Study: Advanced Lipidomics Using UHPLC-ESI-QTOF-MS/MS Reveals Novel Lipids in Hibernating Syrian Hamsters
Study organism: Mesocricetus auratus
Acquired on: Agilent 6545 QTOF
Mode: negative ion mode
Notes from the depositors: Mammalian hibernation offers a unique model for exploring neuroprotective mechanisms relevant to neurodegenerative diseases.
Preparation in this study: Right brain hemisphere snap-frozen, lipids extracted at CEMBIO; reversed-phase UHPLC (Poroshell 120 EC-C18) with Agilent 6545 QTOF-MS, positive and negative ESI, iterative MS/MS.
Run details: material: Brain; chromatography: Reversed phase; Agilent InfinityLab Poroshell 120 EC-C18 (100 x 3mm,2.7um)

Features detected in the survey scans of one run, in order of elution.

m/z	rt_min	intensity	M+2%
905.703	12.35	7.6e2	-
759.643	12.35	6.9e2	-
93.034	12.35	6.4e2	-
1012.772	12.35	2.0e3	-
779.636	12.35	1.1e3	-
410.408	12.35	8.8e2	-
810.638	12.37	3.5e3	16
866.623	12.37	3.1e3	19
890.687	12.37	1.9e3	-
875.720	12.37	1.8e3	-
758.606	12.37	1.8e3	-
948.626	12.37	1.7e3	-
1008.798	12.37	1.6e3	-
917.704	12.37	1.2e3	-
892.638	12.37	9.2e2	-
1039.791	12.37	7.9e2	-
1030.629	12.37	7.3e2	-
814.632	12.38	8.3e2	-
845.671	12.38	7.5e2	-
621.581	12.38	6.5e2	-
96.960	12.38	6.2e2	-
1016.803	12.39	1.1e3	-
551.009	12.39	1.1e3	-
633.458	12.39	6.1e2	-
639.557	12.39	1.6e3	-
641.527	12.39	1.5e3	-
171.102	12.40	9.5e2	-
309.280	12.40	7.9e2	-
327.183	12.40	7.2e2	-
889.698	12.40	6.6e2	-
626.587	12.41	2.5e3	-
667.543	12.41	1.5e3	51
544.510	12.41	9.7e2	-
886.733	12.41	1.0e3	-
642.532	12.41	9.5e2	-
338.239	12.42	6.9e2	-
652.605	12.42	6.7e2	-
988.772	12.43	1.7e3	-
772.654	12.43	6.4e2	-
127.054	12.43	5.8e2	-
